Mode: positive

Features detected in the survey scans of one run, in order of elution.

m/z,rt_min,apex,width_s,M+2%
213.011,24.20,6.3e4,162,-
173.100,24.20,2.0e4,90,-
196.108,24.20,1.9e4,25,-
300.277,24.20,1.9e4,53,-
101.071,24.23,2.0e5,23,-
784.583,24.23,4.6e4,129,-
786.599,24.30,1.9e5,166,-
183.010,24.30,7.1e4,178,-
782.568,24.30,5.2e4,102,-
196.001,24.30,2.0e4,172,-
95.061,24.33,6.4e5,14,-
122.081,24.33,6.4e5,12,-
140.082,24.33,3.7e4,45,-
835.602,24.36,2.2e4,88,-
186.112,24.40,6.7e4,129,-
359.135,24.40,2.0e4,27,-
250.987,24.40,2.0e4,139,-
119.061,24.40,1.6e4,55,-
82.053,24.43,3.5e5,18,-
141.113,24.43,2.6e5,53,-
810.599,24.43,1.0e5,137,-
79.022,24.43,8.3e4,115,-
84.058,24.43,5.1e4,125,-
432.280,24.43,2.2e4,70,-
285.180,24.43,2.1e4,194,-
210.016,24.43,2.0e4,68,-
269.107,24.43,1.6e4,14,-
445.122,24.46,2.6e4,24,-
165.990,24.49,6.1e4,176,-
167.986,24.52,3.2e4,86,-
112.087,24.59,2.5e5,12,-
104.107,24.59,2.4e5,70,-
194.005,24.59,5.5e4,170,-
812.611,24.59,3.1e4,141,-
788.608,24.63,3.5e4,164,-
97.065,24.63,1.9e4,98,-
388.253,24.66,2.3e4,80,-
242.284,24.69,4.3e4,35,-
83.063,24.69,3.8e4,41,-
127.061,24.72,2.1e5,35,-
141.113,24.75,3.1e5,18,-
122.081,24.79,7.5e5,8,-
231.124,24.79,1.6e4,63,-
74.097,24.82,4.8e5,129,-
112.087,24.82,2.5e5,12,-
104.071,24.82,1.8e5,153,-
127.061,24.86,2.5e5,16,-
228.071,24.86,2.0e4,147,-
122.097,24.89,2.6e5,22,-
95.061,24.92,7.1e5,16,-
227.211,24.95,1.8e4,67,-
267.159,24.95,1.6e4,141,-
124.087,24.98,3.9e5,219,-
141.113,24.98,2.9e5,60,-
113.108,24.98,2.0e5,80,-
158.173,24.98,1.8e4,129,-
112.087,25.02,2.9e5,16,-
144.982,25.02,1.7e5,84,-
230.248,25.08,2.0e4,45,-
104.107,25.11,2.4e5,25,-
95.061,25.15,7.5e5,10,-
82.053,25.15,4.2e5,63,-
154.097,25.15,2.0e4,57,-
127.061,25.18,3.2e5,22,-
84.064,25.18,2.4e5,16,-
83.064,25.18,3.2e4,10,-
186.952,25.18,1.8e4,63,-
141.102,25.21,6.0e5,192,-
125.071,25.21,2.0e5,114,-
210.016,25.21,2.1e4,116,-
149.023,25.21,1.8e4,62,-
139.112,25.21,1.7e4,33,-
231.062,25.24,1.8e4,31,-
140.082,25.28,4.0e4,43,-
112.087,25.37,3.3e5,10,-
185.627,25.37,1.7e4,71,-
95.061,25.41,7.2e5,21,-
129.077,25.41,4.8e5,29,-
104.107,25.41,3.0e5,24,-
82.053,25.54,3.9e5,8,-
112.087,25.54,3.3e5,12,-
206.008,25.54,1.9e4,45,-
140.082,25.57,3.7e4,10,-
95.061,25.61,7.5e5,8,-
155.154,25.61,2.7e4,43,-
217.083,25.61,1.8e4,106,-
222.149,25.61,1.7e4,53,-
97.040,25.64,4.7e5,80,-
82.053,25.64,4.1e5,18,-
163.123,25.64,1.7e4,20,-
88.051,25.70,1.9e5,20,-
125.071,25.73,1.9e5,18,-
244.133,25.73,1.7e4,18,-
231.143,25.80,1.7e4,25,-
139.112,25.80,1.6e4,39,-
122.081,25.83,6.9e5,23,-
82.053,25.83,4.0e5,8,-
229.118,25.83,1.9e4,124,-
95.061,25.86,7.7e5,13,-
105.074,25.86,2.2e4,39,-
141.113,25.90,2.2e5,18,-
260.149,25.90,1.9e4,37,-
112.087,25.96,3.7e5,41,-
88.051,25.96,2.4e5,14,-
287.099,25.96,1.7e4,12,-
127.061,26.00,2.9e5,10,-
99.056,26.00,1.1e5,184,-
212.128,26.00,1.8e4,14,-
136.062,26.09,2.1e5,472,-
200.968,26.09,1.8e4,47,-
87.056,26.16,1.0e5,188,-
141.113,26.19,1.9e5,12,-
154.097,26.19,2.3e4,33,-
90.092,26.22,5.1e5,20,-
87.092,26.22,1.8e4,130,-
186.952,26.26,1.6e4,120,-
158.190,26.29,3.4e4,40,-
137.065,26.32,2.1e4,81,-
227.211,26.32,1.8e4,45,-
97.040,26.36,4.9e5,49,-
82.053,26.36,4.0e5,27,-
127.061,26.36,2.7e5,16,-
122.097,26.36,2.4e5,27,-
235.180,26.36,1.6e4,65,-
88.051,26.39,2.8e5,25,-
186.221,26.39,1.1e5,110,-
82.049,26.39,6.8e4,219,-
274.274,26.39,1.8e4,61,-
173.100,26.39,1.8e4,29,-
127.095,26.48,2.0e4,116,-
187.225,26.48,1.7e4,35,-
88.051,26.52,2.7e5,8,-
129.077,26.55,6.6e5,77,-
84.064,26.55,2.3e5,18,-
141.113,26.55,1.9e5,32,-
285.180,26.55,1.9e4,47,-
112.087,26.59,3.8e5,28,-
88.051,26.65,2.9e5,10,-
140.082,26.65,4.6e4,90,-
284.294,26.65,1.6e4,78,-
122.097,26.68,2.3e5,18,-
82.053,26.71,4.5e5,8,-
118.091,26.71,2.1e4,14,-
127.061,26.78,3.1e5,35,-
83.063,26.82,3.1e4,26,-
129.077,26.85,6.4e5,14,-
88.051,26.85,3.1e5,20,-
104.071,26.85,2.7e5,137,-
95.024,26.85,1.2e5,227,-
112.087,26.88,4.0e5,22,-
122.097,26.88,2.5e5,24,-
173.081,26.88,1.7e4,27,-
125.071,26.91,2.0e5,69,-
84.064,26.98,2.4e5,18,-
73.040,26.98,2.0e4,85,-
83.064,27.01,2.3e4,14,-
190.050,27.07,1.6e4,33,-
84.064,27.11,2.3e5,8,-
129.077,27.14,6.8e5,31,-
113.108,27.14,2.5e5,139,-
173.092,27.14,1.6e4,39,-
152.047,27.18,5.3e5,149,-
112.087,27.18,3.9e5,34,-
118.091,27.18,2.5e4,29,-
127.062,27.21,2.9e5,20,-
87.056,27.21,1.0e5,20,-
97.040,27.24,4.6e5,34,-
88.051,27.24,3.4e5,14,-
104.107,27.24,2.7e5,14,-
122.097,27.24,2.4e5,28,-
84.064,27.24,2.2e5,12,-
125.071,27.24,1.9e5,10,-
130.074,27.24,1.9e4,45,-
114.092,27.47,5.4e5,24,-
118.082,27.50,3.0e4,26,-
336.180,27.50,1.7e4,14,-
200.968,27.50,1.6e4,39,-
130.154,27.54,2.5e4,32,-
206.140,27.54,1.7e4,12,-
88.051,27.57,3.3e5,8,-
129.077,27.67,7.1e5,30,-
152.047,27.67,5.4e5,28,-
127.061,27.67,3.5e5,24,-
131.162,27.67,3.4e5,38,-
286.164,27.70,1.6e4,71,-
130.154,27.73,2.4e4,22,-
97.040,27.77,4.7e5,22,-
141.113,27.77,1.8e5,51,-
88.051,27.80,3.3e5,16,-
119.085,27.80,2.0e4,16,-
